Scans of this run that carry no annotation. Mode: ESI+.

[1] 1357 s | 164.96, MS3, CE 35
119.0176 / 21
122.9874 / 19
146.9756 / 100

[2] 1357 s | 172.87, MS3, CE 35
56.8264 / 81
58.9172 / 97
114.9603 / 100

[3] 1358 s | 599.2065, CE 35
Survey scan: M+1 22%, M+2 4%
287.1235 / 4
325.0327 / 22
589.9960 / 100

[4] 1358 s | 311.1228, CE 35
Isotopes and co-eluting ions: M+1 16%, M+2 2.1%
136.0833 / 5
164.9886 / 14
166.0189 / 7
167.0661 / 14
181.9764 / 68
183.0174 / 63
184.0011 / 100
295.1617 / 10
296.1474 / 17

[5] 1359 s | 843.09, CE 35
580.6060 / 60
707.4392 / 21
811.4180 / 100

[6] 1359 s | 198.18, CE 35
73.9117 / 10
81.0506 / 24
82.8859 / 91
93.1223 / 20
94.8772 / 68
97.0056 / 73
98.8948 / 17
99.8968 / 43
107.0529 / 100
110.9553 / 40
113.9446 / 26
121.0188 / 99
125.0835 / 16
127.9257 / 12
135.1371 / 19
139.1240 / 15
142.1736 / 11
156.0773 / 10
156.9706 / 21
180.0122 / 98
181.1679 / 31
186.0874 / 36

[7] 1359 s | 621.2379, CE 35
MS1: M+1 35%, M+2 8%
233.1336 / 3
243.1730 / 5
278.0511 / 4
312.1527 / 20
313.0126 / 25
364.1118 / 9
365.0428 / 6
369.4262 / 19
383.2404 / 10
494.3586 / 6
505.9774 / 11
542.9968 / 7
551.4681 / 28
595.1141 / 40
603.2825 / 44
614.5873 / 100
615.2357 / 10

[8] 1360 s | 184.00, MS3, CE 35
135.9991 / 4
137.0785 / 10
137.9040 / 10
167.0767 / 100

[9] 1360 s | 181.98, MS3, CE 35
136.0315 / 16
164.9601 / 100

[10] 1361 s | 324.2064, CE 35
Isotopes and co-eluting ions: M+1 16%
212.0732 / 4
268.2203 / 100

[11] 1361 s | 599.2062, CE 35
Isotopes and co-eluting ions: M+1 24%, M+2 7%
182.0944 / 21
311.1629 / 63
314.1944 / 82
322.2217 / 6
341.0974 / 12
420.6786 / 7
462.1786 / 6
524.0760 / 10
553.2980 / 27
579.3320 / 100
581.1483 / 14

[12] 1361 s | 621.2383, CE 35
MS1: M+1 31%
294.0787 / 7
311.3221 / 100
312.1432 / 31
320.0843 / 19
409.7914 / 11
470.7319 / 10
479.0889 / 13
497.1840 / 14
509.7505 / 28
579.0822 / 10
591.5607 / 24
603.9597 / 30
605.8145 / 34

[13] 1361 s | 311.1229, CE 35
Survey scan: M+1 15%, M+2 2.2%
136.0259 / 6
164.9232 / 28
165.9641 / 24
166.9584 / 19
182.0379 / 91
183.1006 / 100
184.0360 / 92
277.1957 / 4
295.1368 / 11
296.1828 / 37

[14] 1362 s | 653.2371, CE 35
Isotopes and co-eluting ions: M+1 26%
311.3209 / 49
343.3077 / 13
367.2216 / 14
460.9047 / 25
462.9512 / 15
491.1050 / 100
545.3618 / 15
560.7816 / 8
578.3002 / 9
607.0344 / 26
612.2184 / 25
619.8028 / 54
621.2147 / 56
621.9888 / 72
634.9747 / 85
636.4822 / 55
641.2861 / 16
642.0795 / 30

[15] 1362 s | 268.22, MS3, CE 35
212.0569 / 100
252.1460 / 8

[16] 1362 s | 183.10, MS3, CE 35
136.2085 / 5
137.0691 / 14
164.9526 / 6
165.9696 / 100

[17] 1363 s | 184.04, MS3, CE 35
135.9920 / 5
138.0687 / 9
167.0687 / 100

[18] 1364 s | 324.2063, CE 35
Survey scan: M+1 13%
268.1168 / 100

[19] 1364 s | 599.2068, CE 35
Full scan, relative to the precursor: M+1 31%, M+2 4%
311.0380 / 100
503.9586 / 83
541.4895 / 19
580.3222 / 23

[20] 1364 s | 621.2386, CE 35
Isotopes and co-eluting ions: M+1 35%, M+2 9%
274.2977 / 4
311.0671 / 100
312.1750 / 38
320.2645 / 5
323.8339 / 18
412.3505 / 3
442.9335 / 6
493.2177 / 11
557.7211 / 17
570.6191 / 20
575.4089 / 42
586.4084 / 72
602.7809 / 31
604.1683 / 10
609.4309 / 23

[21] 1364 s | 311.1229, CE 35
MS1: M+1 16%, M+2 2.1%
164.9807 / 8
166.0474 / 8
167.0326 / 21
182.0103 / 85
183.0380 / 72
184.0370 / 100
292.2445 / 3
295.0164 / 18
296.1525 / 20

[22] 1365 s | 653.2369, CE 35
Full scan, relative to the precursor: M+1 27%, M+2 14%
266.6490 / 100
296.6464 / 38
311.4454 / 51
636.1631 / 43

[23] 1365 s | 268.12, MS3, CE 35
212.1364 / 100
252.0874 / 7

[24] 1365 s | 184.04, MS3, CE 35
135.9043 / 8
137.9367 / 6
166.1773 / 5
167.0361 / 100

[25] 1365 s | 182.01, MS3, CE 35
136.0602 / 14
165.0101 / 100

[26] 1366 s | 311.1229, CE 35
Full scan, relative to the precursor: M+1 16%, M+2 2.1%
136.0134 / 4
137.0617 / 3
164.9776 / 17
166.0101 / 14
181.9859 / 78
183.0094 / 100
293.8553 / 7
295.1230 / 13

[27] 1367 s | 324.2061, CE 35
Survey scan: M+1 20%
268.1567 / 100

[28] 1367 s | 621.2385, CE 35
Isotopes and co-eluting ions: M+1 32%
285.1807 / 15
294.1083 / 7
311.2299 / 79
312.3072 / 75
323.2762 / 47
511.4175 / 37
562.4147 / 48
582.1638 / 71
584.5385 / 33
585.4667 / 5
604.3819 / 20
608.7224 / 100
611.0930 / 47
612.8893 / 45

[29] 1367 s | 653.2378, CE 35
275.0013 / 25
491.1528 / 100

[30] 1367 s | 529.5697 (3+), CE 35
368.8550 / 10
373.3847 / 6
390.3781 / 8
395.1678 / 5
401.1182 / 100
406.8718 / 54
444.0549 / 11
449.6964 / 6
476.9367 / 4
485.7193 / 5
486.5964 / 6
491.9769 / 73
500.3187 / 55
504.3144 / 5
511.8082 / 6
518.2125 / 14
518.9135 / 5
524.1797 / 12
592.3736 / 7
593.0528 / 7
599.5285 / 37
600.7217 / 9

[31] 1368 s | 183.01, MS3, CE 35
136.9800 / 24
165.4409 / 11
166.0530 / 100

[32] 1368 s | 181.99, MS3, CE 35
135.9981 / 20
165.0288 / 100

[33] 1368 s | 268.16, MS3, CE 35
212.1504 / 100
252.2128 / 5

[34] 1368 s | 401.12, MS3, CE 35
362.9193 / 6
373.6757 / 8
377.1814 / 100
387.2490 / 3
389.9499 / 5
391.6205 / 4
395.2588 / 15

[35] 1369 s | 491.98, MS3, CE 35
241.4542 / 4
276.1320 / 21
351.4944 / 11
361.3448 / 18
363.0925 / 8
368.6729 / 100
369.4906 / 3
391.2784 / 4
401.4989 / 7
411.8828 / 21
441.3730 / 4
459.8653 / 14
468.7768 / 8
471.0224 / 19
471.9646 / 11
474.6585 / 4
477.0647 / 19
480.2248 / 10

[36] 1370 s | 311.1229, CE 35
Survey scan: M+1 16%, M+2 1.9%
136.0031 / 6
137.0243 / 4
164.9475 / 19
165.9715 / 14
181.9968 / 100
182.9960 / 99
294.1445 / 9
295.2162 / 13

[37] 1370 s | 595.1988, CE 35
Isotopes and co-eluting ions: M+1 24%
181.9913 / 4
294.2281 / 3
311.2132 / 100
336.7499 / 4
350.9688 / 4
527.7054 / 6
556.8050 / 4

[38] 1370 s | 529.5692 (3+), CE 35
368.6743 / 10
390.4500 / 13
394.1744 / 13
400.9555 / 100
401.6685 / 10
406.8194 / 95
407.4720 / 18
485.7291 / 17
491.7672 / 86
492.4340 / 12
494.3943 / 17
500.4438 / 43
514.9474 / 9
518.3694 / 49
524.2130 / 12
592.5979 / 8
599.3832 / 42
600.8233 / 15
623.3426 / 9
698.5264 / 7
778.0485 / 9
905.5482 / 7

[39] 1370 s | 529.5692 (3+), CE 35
368.7872 / 10
377.2065 / 8
390.4062 / 10
395.4914 / 6
401.0555 / 87
401.7977 / 11
406.8240 / 94
407.6657 / 10
409.7762 / 10
418.3271 / 6
444.2467 / 31
449.8293 / 8
454.9532 / 7
485.8619 / 21
491.8922 / 100
500.2110 / 41
501.0456 / 7
518.4121 / 17
524.0645 / 43
599.5526 / 51
600.7073 / 15
601.3832 / 7

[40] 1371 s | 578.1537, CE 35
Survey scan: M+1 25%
166.9331 / 12
190.0941 / 6
206.8275 / 4
223.0931 / 58
248.8647 / 7
300.2903 / 5
312.1957 / 100
330.0466 / 59
341.8940 / 3
480.0717 / 4
542.3011 / 9
548.1475 / 3
556.6600 / 17
559.3966 / 12
560.3235 / 26
568.6635 / 9

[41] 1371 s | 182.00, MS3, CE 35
135.9225 / 12
165.0145 / 100

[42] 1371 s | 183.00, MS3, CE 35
137.0816 / 18
165.8909 / 100

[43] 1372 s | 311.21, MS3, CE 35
136.1326 / 11
165.1168 / 63
182.1343 / 100

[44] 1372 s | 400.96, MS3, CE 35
272.1212 / 8
334.0416 / 7
341.6483 / 10
342.3541 / 6
348.3575 / 8
351.4619 / 5
362.7377 / 52
373.1544 / 6
373.8861 / 5
377.1166 / 100
377.7724 / 3
378.4206 / 4
380.2356 / 9
381.3629 / 18
387.1505 / 11
389.2150 / 10
395.0281 / 11

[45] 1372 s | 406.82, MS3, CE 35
270.1156 / 5
363.2885 / 12
368.3996 / 32
369.1017 / 20
387.1752 / 15
391.9483 / 8
393.0583 / 6
395.3965 / 14
400.8902 / 100
401.4961 / 25

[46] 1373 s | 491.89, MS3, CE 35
157.4759 / 5
175.4663 / 3
232.5787 / 6
276.0529 / 10
279.1607 / 18
326.3931 / 3
331.2688 / 3
361.8515 / 15
368.7994 / 100
369.4684 / 38
405.3840 / 8
411.9493 / 37
414.8375 / 7
415.8440 / 4
435.3726 / 7
466.3094 / 12
471.6852 / 9
472.4058 / 12
478.1332 / 10

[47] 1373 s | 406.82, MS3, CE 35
363.1114 / 15
368.8352 / 84
373.1983 / 3
377.3295 / 22
381.7276 / 4
385.3005 / 7
390.3863 / 3
395.3475 / 26
396.0344 / 7
400.9681 / 100
401.7093 / 4

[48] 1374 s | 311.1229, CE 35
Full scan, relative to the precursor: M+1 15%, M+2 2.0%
136.0616 / 6
136.9998 / 4
164.9738 / 17
166.0701 / 16
182.0092 / 100
182.9937 / 100
294.1450 / 8
295.2216 / 13

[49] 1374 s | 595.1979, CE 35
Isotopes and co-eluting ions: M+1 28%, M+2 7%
311.1966 / 100

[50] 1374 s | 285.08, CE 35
152.8994 / 100

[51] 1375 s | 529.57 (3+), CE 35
368.6691 / 12
390.2878 / 17
395.4213 / 11
401.1265 / 100
401.7606 / 15
406.6693 / 42
407.4548 / 10
410.3105 / 15
414.9091 / 13
444.3579 / 14
454.9805 / 11
491.4490 / 19
492.2192 / 44
500.3262 / 70
512.7519 / 10
518.4027 / 13
519.1013 / 9
523.9380 / 22
592.9053 / 11
599.7431 / 87
707.1537 / 11
719.5439 / 17

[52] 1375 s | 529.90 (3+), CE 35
390.3914 / 8
401.0398 / 100
401.8831 / 7
406.7062 / 68
407.3442 / 23
409.9230 / 13
418.7612 / 9
438.7802 / 7
480.9449 / 5
485.9359 / 19
491.8737 / 82
500.1277 / 31
518.1152 / 16
519.0339 / 6
522.2991 / 7
524.0079 / 31
556.2106 / 6
585.8437 / 5
599.4292 / 46
600.7473 / 14
601.5460 / 8
719.5463 / 8

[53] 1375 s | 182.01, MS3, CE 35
136.0374 / 19
165.0176 / 100

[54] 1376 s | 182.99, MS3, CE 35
136.0039 / 3
137.0589 / 17
165.9529 / 100

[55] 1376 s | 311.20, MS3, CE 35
135.8853 / 5
164.9833 / 16
181.9687 / 100
294.1344 / 17

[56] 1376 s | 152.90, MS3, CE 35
135.8717 / 100

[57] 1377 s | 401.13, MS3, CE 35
220.0874 / 33
373.4358 / 19
377.4305 / 100
383.8094 / 45

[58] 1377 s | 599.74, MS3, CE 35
195.1028 / 7
241.2018 / 4
333.3263 / 50
414.9617 / 100
415.8508 / 26
513.3709 / 21
535.5911 / 61
560.4617 / 40
569.2639 / 30
582.7510 / 24
585.3459 / 69
586.4020 / 21
590.4011 / 38

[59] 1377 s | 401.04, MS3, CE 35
343.4209 / 18
347.6533 / 27
362.7006 / 100
363.3123 / 77
373.2250 / 43
377.3142 / 33
389.4605 / 81
390.0742 / 37
392.2781 / 18
395.5231 / 62

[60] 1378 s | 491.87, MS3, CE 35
276.2143 / 31
368.9285 / 50
397.8029 / 53
400.9237 / 31
411.6775 / 100
414.7717 / 9
454.9110 / 69

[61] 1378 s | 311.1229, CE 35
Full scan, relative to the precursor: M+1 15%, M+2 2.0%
136.0425 / 4
165.0315 / 18
181.9865 / 100
294.1545 / 9

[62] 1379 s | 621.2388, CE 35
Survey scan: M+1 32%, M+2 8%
221.9478 / 3
240.1917 / 3
293.9519 / 4
311.2267 / 100
580.4654 / 4
612.0499 / 8

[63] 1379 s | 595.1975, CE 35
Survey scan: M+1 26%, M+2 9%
182.0357 / 8
311.1931 / 100
567.0191 / 10
571.0724 / 5

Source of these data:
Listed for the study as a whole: food metagenome, blank sample
Instrument: LTQ-FT (Thermo Fisher Scientific)
Run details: organism: food metagenome; food: Tofu
Title: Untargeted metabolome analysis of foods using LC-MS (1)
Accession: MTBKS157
